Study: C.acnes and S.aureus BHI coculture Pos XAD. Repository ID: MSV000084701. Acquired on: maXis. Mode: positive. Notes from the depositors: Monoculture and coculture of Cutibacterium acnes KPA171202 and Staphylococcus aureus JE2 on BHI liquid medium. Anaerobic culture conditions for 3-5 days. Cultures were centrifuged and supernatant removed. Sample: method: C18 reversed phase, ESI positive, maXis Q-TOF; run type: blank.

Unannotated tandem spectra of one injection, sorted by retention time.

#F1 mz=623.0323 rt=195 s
Intense (30-100%) at m/z 623.0317,558.0169,540.0059,477.9889.
Moderate (10-30%) at m/z 541.0098,475.9929,455.9857,415.9728,413.9761,393.9707.
Faint (0-10%) at m/z 559.0199,457.9803,353.9540,351.9605,331.9532,291.9385,289.9452,287.9459.

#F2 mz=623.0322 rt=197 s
Intense (30-100%) at m/z 623.0322,558.0158,540.0061,477.9889.
Moderate (10-30%) at m/z 541.0079,475.9932,455.9875,415.9718,413.9773,393.9706,331.9540.
Faint (0-10%) at m/z 478.9874,457.9822,353.9568,351.9589,289.9436,287.9482,269.9365.

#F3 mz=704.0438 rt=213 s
Intense (30-100%) at m/z 644.0081.
Moderate (10-30%) at m/z 646.0095,645.0101.
Faint (0-10%) at m/z 622.0211,602.0330,550.4200,526.4019,417.8493,359.9767,236.0535.

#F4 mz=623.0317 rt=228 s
Intense (30-100%) at m/z 623.0317,558.0173,540.0059,477.9883.
Moderate (10-30%) at m/z 541.0099,475.9927,455.9852,415.9713,413.9765,393.9692.
Faint (0-10%) at m/z 478.9883,457.9832,395.9655,351.9586,331.9538,290.9272,289.9432,287.9456.

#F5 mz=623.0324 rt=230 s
Intense (30-100%) at m/z 623.0319,558.0172,540.0055,477.9891.
Moderate (10-30%) at m/z 541.0066,475.9930,455.9868,415.9704,413.9778,393.9698,331.9536.
Faint (0-10%) at m/z 559.0192,457.9832,353.9547,351.9594,291.9386,289.9429,287.9472.

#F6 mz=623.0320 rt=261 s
Intense (30-100%) at m/z 623.0324,540.0062,477.9898.
Moderate (10-30%) at m/z 558.0152,541.0089,475.9942,455.9879,415.9727,413.9760,393.9703.
Faint (0-10%) at m/z 559.0192,457.9820,351.9615,331.9547,289.9436,287.9464,269.9356,125.9931.

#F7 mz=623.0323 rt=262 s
Intense (30-100%) at m/z 623.0325,558.0167,540.0063,477.9896.
Moderate (10-30%) at m/z 541.0092,475.9934,455.9866,415.9720,413.9769,393.9709.
Faint (0-10%) at m/z 457.9830,395.9671,373.9625,353.9573,351.9605,331.9547,289.9452,287.9467.

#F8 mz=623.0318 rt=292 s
Intense (30-100%) at m/z 623.0328,558.0171,540.0060,477.9896.
Moderate (10-30%) at m/z 541.0071,475.9920,455.9874,415.9729,413.9743,393.9717,331.9540.
Faint (0-10%) at m/z 478.9833,457.9832,353.9554,351.9604,291.9375,289.9426,287.9466.

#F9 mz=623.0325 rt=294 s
Intense (30-100%) at m/z 623.0324,558.0171,540.0060,477.9891.
Moderate (10-30%) at m/z 541.0117,475.9929,455.9862,415.9721,413.9738,393.9685,331.9545.
Faint (0-10%) at m/z 457.9824,395.9643,373.9638,353.9541,351.9608,289.9420,269.9376.

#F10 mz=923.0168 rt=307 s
Intense (30-100%) at m/z 301.0721.
Moderate (10-30%) at m/z 923.0158,302.0757.
Faint (0-10%) at m/z 319.0839,303.0713,279.0876,120.0856.

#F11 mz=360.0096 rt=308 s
Intense (30-100%) at m/z 301.0734.
Moderate (10-30%) at m/z 337.2054,302.0682.
Faint (0-10%) at m/z 323.0491,319.0892,272.9030,245.1327,226.0175,221.0359,204.1348,115.9672.

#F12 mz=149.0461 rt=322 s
Intense (30-100%) at m/z 135.0960,134.0202,106.0660.
